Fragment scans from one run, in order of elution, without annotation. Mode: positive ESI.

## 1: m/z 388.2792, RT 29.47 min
mz,intensity
104.9015,40
276.2889,11
303.0883,26
306.3339,89
325.2268,16
328.2556,85
347.1050,13
369.2159,15
370.3410,50
371.3098,100

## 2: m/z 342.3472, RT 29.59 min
mz,intensity
174.9675,2
227.9994,3
244.2667,3
263.2820,2
285.1787,4
297.7110,4
300.3761,19
314.3583,4
324.3190,100
326.3175,2

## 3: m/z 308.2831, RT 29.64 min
mz,intensity
112.0940,2
142.9740,2
164.9212,2
164.9507,2
206.8812,2
273.2574,5
285.8475,2
290.1734,3
291.2668,9
308.2802,100

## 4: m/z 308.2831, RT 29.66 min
mz,intensity
123.0511,6
165.1991,6
184.1766,8
198.2308,12
209.1157,6
220.1747,7
251.1921,14
272.6947,20
290.1812,31
291.2955,100

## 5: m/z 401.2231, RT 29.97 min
mz,intensity
285.2585,4
311.3245,7
345.1549,100
346.2314,24
355.3482,7
365.2924,6
371.4042,6
383.4125,38
384.3170,4
392.7863,4

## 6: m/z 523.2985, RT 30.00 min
mz,intensity
116.9413,15
192.9913,8
221.0368,9
233.0305,2
309.1147,8
325.2179,36
401.1497,100
505.4320,7

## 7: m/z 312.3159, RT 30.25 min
mz,intensity
227.1026,3
228.2375,2
242.2296,2
256.2642,3
275.3082,4
276.3282,3
277.3109,50
294.3189,7
295.3164,100

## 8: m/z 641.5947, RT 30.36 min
mz,intensity
332.2619,48
419.4944,43
557.3035,55
559.1185,43
581.4903,43
584.4905,40
597.4278,46
609.9255,39
623.4723,100
624.4705,60

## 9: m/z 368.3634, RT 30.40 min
mz,intensity
207.1490,14
280.8805,8
284.2747,9
296.3541,11
311.0640,10
327.1868,10
333.3997,12
341.4209,27
350.3942,100
351.3611,39

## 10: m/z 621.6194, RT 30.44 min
mz,intensity
293.3023,2
294.3115,3
310.2820,50
311.2682,100
312.2914,59

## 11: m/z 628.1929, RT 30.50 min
mz,intensity
223.0518,34
341.3694,15
371.1022,100
445.1595,20
543.3961,23
592.6473,22
593.3033,29
609.6877,13
610.5291,42
611.4503,60

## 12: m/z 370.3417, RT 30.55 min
mz,intensity
116.9677,25
159.0148,3
192.8983,2
195.0357,100
268.9490,9
310.9949,4
329.0077,2
352.3565,11

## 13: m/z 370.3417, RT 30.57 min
mz,intensity
194.9810,26
294.9554,11
311.2016,10
312.1482,15
327.1637,8
328.8848,95
331.8841,9
352.3583,100
353.2480,57
355.0734,67

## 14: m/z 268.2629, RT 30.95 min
mz,intensity
114.0824,3
135.0725,4
137.0439,5
163.2071,4
184.2183,3
198.2361,3
233.1729,55
250.2325,6
251.2167,100
268.2597,55

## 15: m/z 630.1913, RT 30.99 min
mz,intensity
372.2461,61
510.3221,40
517.5078,39
545.2697,82
546.3658,50
556.3232,40
570.4489,100
595.3004,46
612.4703,92
613.4535,87

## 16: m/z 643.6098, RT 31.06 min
mz,intensity
284.1821,22
341.4105,25
558.7103,25
559.3238,22
583.5424,29
584.4142,24
602.4639,33
625.6658,76
626.5614,100
635.1269,24

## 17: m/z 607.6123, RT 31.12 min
mz,intensity
184.0597,10
298.2870,75
310.2795,100
323.0805,20
413.3848,12
549.2179,16
551.4449,14
589.6909,13
590.4670,17
591.5114,16

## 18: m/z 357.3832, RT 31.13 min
mz,intensity
231.1718,72
250.7921,53
287.0064,100
339.2812,58

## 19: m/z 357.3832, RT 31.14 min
mz,intensity
135.0677,15
231.2611,51
268.1449,14
269.1641,12
273.2337,13
283.2555,14
296.3267,19
301.2497,18
339.2690,100
340.3249,22

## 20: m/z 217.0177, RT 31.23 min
mz,intensity
129.0229,5
130.1012,5
154.9977,85
157.0317,100
161.0445,9
172.9857,78
175.1008,10
176.0256,6
199.0775,80
199.9869,11

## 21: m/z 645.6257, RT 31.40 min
mz,intensity
334.3598,47
375.2991,21
569.4128,21
585.4489,50
587.4528,31
589.4991,23
609.4591,23
627.5299,100
628.5242,52
636.9054,28

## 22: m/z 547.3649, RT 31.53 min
mz,intensity
263.0867,8
303.2875,7
441.1539,8
485.5358,8
487.3677,23
511.9888,9
515.3478,9
529.3385,100
530.4255,49
538.5949,13

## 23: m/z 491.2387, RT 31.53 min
mz,intensity
184.9856,9
206.9759,9
207.9755,5
223.9774,9
224.9785,100
378.1888,6
379.1943,9
487.2057,12
489.2235,36
491.2390,64

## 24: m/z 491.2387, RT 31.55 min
mz,intensity
184.8570,18
206.9139,55
403.2775,25
431.4820,58
433.4913,22
434.4427,36
435.3518,100
473.3418,86
474.4660,40
489.3331,73

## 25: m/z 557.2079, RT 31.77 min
mz,intensity
183.1384,9
340.0135,10
472.3144,6
497.3243,3
499.4451,4
521.4483,3
522.4767,6
539.2199,34
540.2109,100

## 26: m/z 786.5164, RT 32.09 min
mz,intensity
184.0583,100
193.2472,21
433.4986,36
502.2223,26
726.6603,22
727.7116,27
743.7242,26
768.5623,57
769.6085,55
777.9764,27

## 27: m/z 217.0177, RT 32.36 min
mz,intensity
97.1355,1
111.0435,7
114.0906,4
155.0702,33
157.0964,3
173.0806,27
199.0969,5
217.0177,100

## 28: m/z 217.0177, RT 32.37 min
mz,intensity
83.0732,10
111.1098,10
133.0922,15
155.0508,67
157.1426,56
161.1609,7
173.1182,74
175.0644,12
189.2135,7
199.1435,100

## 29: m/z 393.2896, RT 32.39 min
mz,intensity
109.1013,5
123.1167,5
128.9535,10
149.0231,100
150.0264,85
151.0277,44
168.0370,7
219.1743,8
335.3297,6
351.3604,7

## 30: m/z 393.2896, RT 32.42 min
mz,intensity
113.0264,32
114.1455,18
148.9540,75
149.9286,70
150.9296,50
280.1503,63
281.1375,100
335.4082,17
375.3742,44
376.3180,29

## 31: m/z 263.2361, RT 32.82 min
mz,intensity
109.0818,11
123.0323,9
137.1504,7
149.1147,13
163.1646,6
165.1434,7
179.1565,6
205.1506,6
245.2312,100
246.2566,11

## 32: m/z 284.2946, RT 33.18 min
mz,intensity
129.0999,2
200.1729,4
227.2539,3
228.2646,3
238.2216,3
242.2207,3
247.3037,5
249.2309,51
266.3095,16
267.2448,100

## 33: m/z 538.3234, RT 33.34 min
mz,intensity
167.9453,8
281.1423,3
477.3066,100
478.2957,9
479.2228,2
505.1484,3
520.3702,14
521.1750,11

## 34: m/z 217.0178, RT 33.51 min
mz,intensity
111.0433,15
129.0565,10
145.0391,8
147.0221,7
155.0479,76
157.0613,87
157.9582,8
173.0489,85
176.0315,15
199.0512,100

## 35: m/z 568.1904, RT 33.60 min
mz,intensity
371.2190,32
483.4125,3
507.4969,8
509.8205,3
518.4194,7
519.2321,100
523.5729,6
549.7352,6
550.6500,20
551.4670,19

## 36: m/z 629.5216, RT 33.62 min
mz,intensity
363.2741,2
431.3361,26
461.3353,3
475.3987,12
476.4058,3
487.3979,3
517.3964,41
518.4033,5
543.4608,13
629.5208,100

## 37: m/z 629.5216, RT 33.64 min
mz,intensity
363.3224,5
364.2841,3
431.3324,8
461.3805,3
475.4443,11
476.4794,12
517.4412,45
518.4606,100
543.5383,8
615.5795,4

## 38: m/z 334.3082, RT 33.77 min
mz,intensity
128.9530,7
164.9215,3
221.2582,2
316.2975,3
334.3087,100

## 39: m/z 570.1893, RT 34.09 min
mz,intensity
371.1333,14
372.0564,14
373.2318,29
485.5111,23
509.5233,13
521.2178,100
535.3202,21
551.5208,27
552.5181,47
553.5659,60

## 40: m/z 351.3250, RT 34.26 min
mz,intensity
95.0852,65
97.1007,30
109.1008,89
111.1166,38
123.1166,95
137.1324,100
151.1476,50
179.1787,31
183.1377,73
333.3145,59

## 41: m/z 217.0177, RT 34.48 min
mz,intensity
111.0644,20
114.1399,11
121.0031,7
145.0317,8
154.9866,100
157.1049,61
157.9940,23
173.0756,97
174.9148,13
199.0632,100

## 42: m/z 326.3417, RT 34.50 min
mz,intensity
250.9541,82
256.2965,12
258.2560,12
267.0901,18
270.3138,20
284.2121,9
289.7951,9
291.2767,40
308.2087,42
309.2927,100

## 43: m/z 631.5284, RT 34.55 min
mz,intensity
209.8686,1
296.8261,1
432.3371,1
433.3429,3
433.8712,1
476.3975,1
518.3994,7
519.4025,14
545.4699,2
631.5286,100

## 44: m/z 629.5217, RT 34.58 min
mz,intensity
363.2735,2
431.3364,18
461.3341,3
475.3992,7
487.3985,2
517.3970,34
543.4611,8
557.4767,1
614.4991,2
629.5219,100

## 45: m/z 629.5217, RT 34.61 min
mz,intensity
364.3115,3
431.3795,18
461.3865,5
475.4658,5
487.4526,7
517.4824,100
518.4793,8
543.4971,15
599.5989,2

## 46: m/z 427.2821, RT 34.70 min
mz,intensity
129.0208,19
185.0686,21
203.0847,10
269.1577,100
287.1914,31
315.2932,23
343.2299,11
367.1543,14
409.3167,37
410.3264,26

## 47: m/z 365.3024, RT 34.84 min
mz,intensity
95.0851,7
123.1173,9
128.9523,5
139.9563,4
185.9036,4
216.8146,4
293.7885,4
312.7914,4
347.3270,5
365.3050,100

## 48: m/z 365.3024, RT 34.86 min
mz,intensity
137.0392,7
277.2678,11
291.3351,11
305.2540,12
307.1831,13
311.3665,17
321.2862,7
329.3257,13
347.4138,100
348.3840,19

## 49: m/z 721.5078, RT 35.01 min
mz,intensity
184.0486,100
285.0942,27
503.4315,72
591.2762,50
597.6566,47
623.5466,28
636.5253,31
663.4586,59
677.0491,37
703.9636,77

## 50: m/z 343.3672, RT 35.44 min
mz,intensity
211.1862,33
217.2332,27
255.2610,19
259.1427,22
269.1866,19
283.1486,36
287.3075,25
302.2911,20
325.3650,100
326.3856,53

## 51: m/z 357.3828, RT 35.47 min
mz,intensity
128.9532,49
162.8249,27
184.2067,40
185.2093,29
219.7754,25
241.0562,25
245.1297,25
268.9953,69
287.0067,100
339.3495,37

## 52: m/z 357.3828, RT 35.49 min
mz,intensity
265.1572,13
269.0385,21
270.2404,14
273.1526,13
286.0974,8
287.1349,10
311.2222,12
316.1228,12
322.3466,9
339.3782,100

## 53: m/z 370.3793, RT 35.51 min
mz,intensity
95.0851,5
109.1006,6
116.9678,8
128.9536,8
195.0358,100
268.9490,5
310.3081,5
310.9964,8
329.0060,6
352.3569,64

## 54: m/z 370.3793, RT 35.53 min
mz,intensity
194.9728,5
239.1533,4
244.1526,6
310.3285,4
328.2475,6
329.0187,15
334.3934,11
352.3680,100
353.3170,19
355.1029,51

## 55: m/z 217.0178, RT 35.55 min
mz,intensity
111.0894,7
119.0679,8
130.0688,4
132.9671,9
155.0829,66
157.1206,61
158.0789,3
173.0335,100
199.1479,79
200.1182,6

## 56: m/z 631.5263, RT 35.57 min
mz,intensity
334.3399,8
432.4088,17
433.3691,12
518.4456,87
519.4564,100
520.4205,8
545.5720,24
595.7421,9
613.6636,11
614.4639,9

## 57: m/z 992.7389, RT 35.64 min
mz,intensity
277.1670,38
295.1533,40
351.2846,34
515.4127,23
517.3943,17
533.4513,26
535.4197,32
627.4791,58
645.5115,100
663.5964,24

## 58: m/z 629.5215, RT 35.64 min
mz,intensity
431.3357,27
432.3387,55
475.3978,14
476.4009,26
488.4010,8
517.3949,31
518.3994,100
544.4634,28
615.5010,6
629.5161,43

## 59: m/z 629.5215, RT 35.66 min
mz,intensity
431.3412,7
432.3644,14
475.5008,5
476.5162,7
488.5089,6
517.4356,28
518.4417,100
519.4592,10
544.5406,13
613.5400,5

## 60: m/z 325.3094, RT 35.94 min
mz,intensity
95.0851,10
97.1008,7
103.0748,3
109.1008,10
123.1166,8
137.1324,3
149.1317,3
253.2521,16
271.2625,90
325.3071,100

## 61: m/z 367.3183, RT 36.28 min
mz,intensity
165.1249,1
191.1597,1
307.2774,1
308.9412,6
331.3588,5
339.3657,1
340.2072,1
349.4096,14
350.3128,2
367.3237,100

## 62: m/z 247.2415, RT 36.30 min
mz,intensity
109.1126,20
121.0230,47
135.0363,89
137.1817,24
149.0322,100
163.0985,86
165.1379,31
177.1747,67
191.2369,67
205.1279,21

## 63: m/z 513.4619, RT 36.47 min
mz,intensity
118.8661,9
128.9529,14
157.9507,10
194.2258,9
208.8460,8
276.8182,9
402.2187,57
421.2041,11
429.4641,9
458.2818,100

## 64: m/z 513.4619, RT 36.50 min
mz,intensity
402.3471,22
429.1075,7
450.4742,5
455.4448,8
458.2735,100
477.4189,3
495.3907,21
496.3616,13
497.3458,3
505.3001,4

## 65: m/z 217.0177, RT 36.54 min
mz,intensity
115.1058,17
130.0492,9
133.0514,7
155.1173,86
157.1632,87
157.9899,18
171.1765,13
173.1012,86
199.1843,100
200.1804,10

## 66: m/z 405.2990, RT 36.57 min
mz,intensity
99.0357,19
127.0629,15
149.0037,31
247.0062,57
261.0895,24
275.1711,21
289.0720,47
387.2635,70
388.2668,11
405.2935,100

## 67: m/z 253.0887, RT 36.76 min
mz,intensity
123.0478,12
128.8666,12
149.1197,10
193.0624,40
195.0420,17
207.1661,11
210.9542,79
217.2346,19
235.1552,100
236.1703,18

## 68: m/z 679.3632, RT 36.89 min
mz,intensity
184.0637,34
458.7336,23
489.1361,29
574.9318,17
605.7455,16
616.3457,41
619.4850,23
621.2316,31
661.5698,100
662.4907,56

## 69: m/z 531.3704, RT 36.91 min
mz,intensity
446.2557,16
447.1921,13
457.3314,12
471.3672,15
473.5296,25
486.3837,17
495.2865,15
496.5129,11
513.4703,100
514.4211,27

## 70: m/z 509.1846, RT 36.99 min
mz,intensity
223.0181,12
279.0970,8
397.0933,5
453.1297,100

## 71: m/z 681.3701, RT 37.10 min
mz,intensity
184.0491,7
427.8829,3
606.8074,2
621.3598,100
622.3495,18
663.6372,9

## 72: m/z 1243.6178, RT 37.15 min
mz,intensity
566.2135,3
621.3777,58
622.3469,100
623.3155,75
866.8608,2
1009.9648,2

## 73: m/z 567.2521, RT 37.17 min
mz,intensity
224.0551,16
272.2086,20
273.2119,18
279.1140,18
280.1174,25
337.1827,18
455.1279,28
510.1878,30
511.1909,100
567.2532,85

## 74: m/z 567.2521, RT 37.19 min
mz,intensity
271.2180,4
272.2136,3
273.2118,4
280.0979,2
335.2114,4
336.2086,6
337.2411,8
455.2943,4
510.3206,26
511.2855,100

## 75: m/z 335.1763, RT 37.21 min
mz,intensity
213.1124,6
215.2018,4
223.0506,19
243.1921,37
271.2458,23
277.1338,11
279.1328,100
281.1691,6
295.2219,3
317.2598,4

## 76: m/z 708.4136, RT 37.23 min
mz,intensity
184.0773,32
185.0925,6
364.4345,8
467.2170,5
534.4404,6
588.6482,7
608.5347,6
621.4738,100
690.5542,21
691.5556,10

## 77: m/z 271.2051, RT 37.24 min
mz,intensity
121.1041,6
158.9968,41
187.1250,3
213.1443,3
215.0850,100

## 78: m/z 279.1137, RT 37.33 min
mz,intensity
159.0022,5
187.0745,7
193.0694,5
197.1895,5
205.0900,18
215.0938,34
223.0275,100
223.8867,2
225.0467,4
261.1751,6

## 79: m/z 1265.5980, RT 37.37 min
mz,intensity
643.4204,62
644.4077,100
645.3906,62

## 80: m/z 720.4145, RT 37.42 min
mz,intensity
183.9676,11
364.3196,2
605.6451,4
621.3231,100
702.6628,5

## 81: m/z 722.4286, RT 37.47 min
mz,intensity
184.0774,58
185.1893,13
240.7268,14
468.4200,42
621.4965,23
622.3951,22
623.4487,100
678.5757,18
704.5709,33
705.6449,41

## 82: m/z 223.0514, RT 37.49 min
mz,intensity
137.1465,5
141.1214,5
143.0414,9
159.0298,37
165.0881,6
183.0756,10
195.2076,12
205.0183,100
206.0041,5
206.9213,6

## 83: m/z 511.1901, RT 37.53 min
mz,intensity
223.0515,22
224.0548,21
225.0572,10
279.1140,7
280.1172,7
281.1195,6
398.0633,4
454.1249,22
455.1278,39
511.1900,100

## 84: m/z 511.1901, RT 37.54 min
mz,intensity
223.0766,5
224.1028,8
225.0493,4
279.1522,3
280.2043,4
281.1541,4
399.1820,3
454.2164,37
455.1939,100
456.1812,5

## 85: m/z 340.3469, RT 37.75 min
mz,intensity
213.2000,2
227.1998,2
242.2660,2
255.2707,2
270.3142,3
305.3674,46
322.3944,6
323.3745,100

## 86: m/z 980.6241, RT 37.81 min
mz,intensity
643.5306,100
768.9351,25
795.6686,27
800.9001,27
867.6761,26
895.6489,32
921.3165,23
951.3633,26
962.9473,43
963.7040,23

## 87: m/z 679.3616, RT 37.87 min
mz,intensity
463.3711,42
473.4489,21
561.3244,28
591.5868,24
594.1997,48
619.5977,34
621.2249,29
622.4974,21
661.4017,100
662.6783,76

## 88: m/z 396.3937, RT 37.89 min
mz,intensity
194.1719,9
223.1224,26
239.1397,10
336.1939,10
337.3473,9
350.3543,15
368.3365,16
378.4096,62
379.3114,28
396.3936,100

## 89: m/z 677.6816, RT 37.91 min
mz,intensity
304.2986,2
321.2820,3
322.3798,3
338.3407,57
339.3125,100
340.3166,53

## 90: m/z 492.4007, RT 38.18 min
mz,intensity
270.2505,100
271.2418,16
292.2067,6
360.3864,4
419.3104,2
447.5141,3
474.4428,12
475.4890,5

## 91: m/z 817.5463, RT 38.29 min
mz,intensity
219.1301,9
457.3058,6
459.4117,2
479.3708,6
481.3224,8
576.2661,67
632.2888,100
687.3616,5
688.4576,26
799.5509,4

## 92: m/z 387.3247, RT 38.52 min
mz,intensity
173.0858,7
201.0981,100
202.1619,8
219.2416,8
255.1409,6
313.1569,4
341.3913,4
369.3402,16
370.3983,12
378.3281,3

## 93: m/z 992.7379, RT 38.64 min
mz,intensity
295.2018,39
521.4340,34
549.6110,33
627.5671,36
631.5526,100
641.5518,35
645.5849,76
649.5911,31
659.5803,36
975.8020,62

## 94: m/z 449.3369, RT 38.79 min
mz,intensity
168.1186,5
267.2928,6
279.2825,7
281.3035,5
364.1097,7
364.9996,6
391.1936,7
393.1599,25
431.3623,100
432.3957,25

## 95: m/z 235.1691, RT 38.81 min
mz,intensity
128.9925,11
134.9800,10
137.0031,11
165.0185,16
174.9948,10
179.1367,65
192.9992,76
194.0699,12
199.1490,12
217.2020,100

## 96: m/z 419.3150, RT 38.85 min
mz,intensity
71.0903,7
85.0174,20
113.0572,11
127.0225,72
141.0580,13
148.9748,10
261.1376,16
275.0738,100
289.1063,19
293.1789,39

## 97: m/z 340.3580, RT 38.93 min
mz,intensity
136.1590,7
152.1193,6
256.2849,5
259.2326,6
267.1873,9
280.3321,6
296.0171,7
304.2991,6
322.3161,25
323.3172,100

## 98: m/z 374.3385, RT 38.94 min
mz,intensity
127.9249,4
128.9529,13
164.9214,5
289.0885,4
374.3387,100

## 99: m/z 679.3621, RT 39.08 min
mz,intensity
301.1886,17
382.3113,22
595.2028,24
605.5586,15
617.0798,32
621.1257,32
621.8316,21
622.5251,16
661.6351,100
662.6033,86

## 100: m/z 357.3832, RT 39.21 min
mz,intensity
128.9725,7
225.2646,7
267.2754,10
269.1922,7
272.9318,17
283.2998,9
298.2764,11
312.3339,100
339.2680,73
340.1028,11

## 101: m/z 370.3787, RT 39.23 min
mz,intensity
195.1124,3
203.1107,2
329.0913,9
335.2919,2
352.3813,100
353.3664,17
355.2534,6

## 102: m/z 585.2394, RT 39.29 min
mz,intensity
211.1262,23
339.9770,16
543.2003,2
566.5907,5
567.5854,18
568.2327,100

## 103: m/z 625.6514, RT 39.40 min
mz,intensity
312.3392,53
313.3265,100
314.3241,65
566.3702,2
607.6002,5
608.5376,6

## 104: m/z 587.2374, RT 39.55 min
mz,intensity
211.1307,20
341.0039,3
342.0391,8
525.2806,4
528.6396,3
529.4700,3
551.5212,4
564.7963,3
569.3011,26
570.2722,100

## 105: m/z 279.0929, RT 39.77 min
mz,intensity
148.9794,24
166.9732,15
204.1295,10
205.1216,100
223.1327,9
243.1093,9
244.3009,9
251.1915,8
261.1697,24
262.2268,26

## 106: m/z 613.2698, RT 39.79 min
mz,intensity
307.0389,26
357.2199,39
358.1518,59
441.1269,29
527.6081,26
528.7203,43
555.7249,47
571.0694,27
595.4389,100
596.3279,48

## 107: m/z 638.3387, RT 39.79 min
mz,intensity
111.1455,5
135.0771,5
164.9180,6
225.2869,5
237.9524,6
302.1260,5
526.1826,19
537.7802,5
581.2422,13
582.2448,100

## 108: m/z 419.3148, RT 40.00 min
mz,intensity
71.1025,6
85.0590,15
127.0460,61
141.1247,4
148.9697,17
261.1328,7
275.0952,100
289.1706,7
293.1703,36
401.3570,4

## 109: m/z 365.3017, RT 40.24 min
mz,intensity
109.0342,14
151.0717,11
277.2764,10
305.2883,13
307.2363,11
319.3885,10
329.3795,21
330.3463,27
347.3240,100
348.4186,56

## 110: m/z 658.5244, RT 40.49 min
mz,intensity
138.0238,8
363.2621,3
475.4101,55
476.4790,3
546.4209,100
547.3759,3
630.5150,10
640.5240,3
641.4288,2
658.5198,15

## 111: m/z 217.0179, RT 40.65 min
mz,intensity
129.0420,3
129.9665,11
154.9180,57
157.1081,60
159.1493,5
161.1086,4
173.0536,68
175.0948,12
199.0513,100
213.0197,5

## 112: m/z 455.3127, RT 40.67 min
mz,intensity
315.1286,3
329.1781,3
367.3197,1
383.3266,1
395.4255,1
397.3319,1
405.4291,1
437.3602,19
438.3849,2
455.3063,100

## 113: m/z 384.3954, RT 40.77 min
mz,intensity
155.0988,7
175.0814,9
195.2115,6
211.2224,6
299.1764,8
323.3985,100
324.3368,11
337.2839,9
366.4113,54
367.3997,18

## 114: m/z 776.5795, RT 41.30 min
mz,intensity
183.9738,83
421.4797,2
577.6339,10
591.5203,16
705.6279,2
717.2687,3
750.5798,2
758.6075,100
759.5538,5

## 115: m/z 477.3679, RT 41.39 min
mz,intensity
391.7962,10
405.4867,12
417.4042,17
419.4821,17
420.2771,14
432.4012,31
458.7684,15
459.4426,100
460.3534,47
468.6949,20

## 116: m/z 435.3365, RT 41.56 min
mz,intensity
85.0239,33
141.0055,35
171.0860,30
276.0842,43
277.1734,45
290.3171,30
291.1617,30
322.9745,37
417.3998,100
418.4421,43

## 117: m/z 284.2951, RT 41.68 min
mz,intensity
165.1549,1
211.2603,2
213.1321,1
242.1179,1
247.3119,3
249.2419,23
266.2848,4
267.2466,48
268.2317,2
284.2975,100

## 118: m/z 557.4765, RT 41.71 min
mz,intensity
311.3576,13
445.3239,17
472.3710,17
473.2314,11
499.1761,24
501.5061,50
521.4282,11
539.5064,100
540.5981,58
549.5366,17

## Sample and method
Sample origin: Homo sapiens
MS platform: LTQ Orbitrap Velos
Material: Calu-3 2B4 cells
Time: 12 hours
Treatment: MERS-CoV delta35 mutant infection
Method: lipidomics, positive mode
Data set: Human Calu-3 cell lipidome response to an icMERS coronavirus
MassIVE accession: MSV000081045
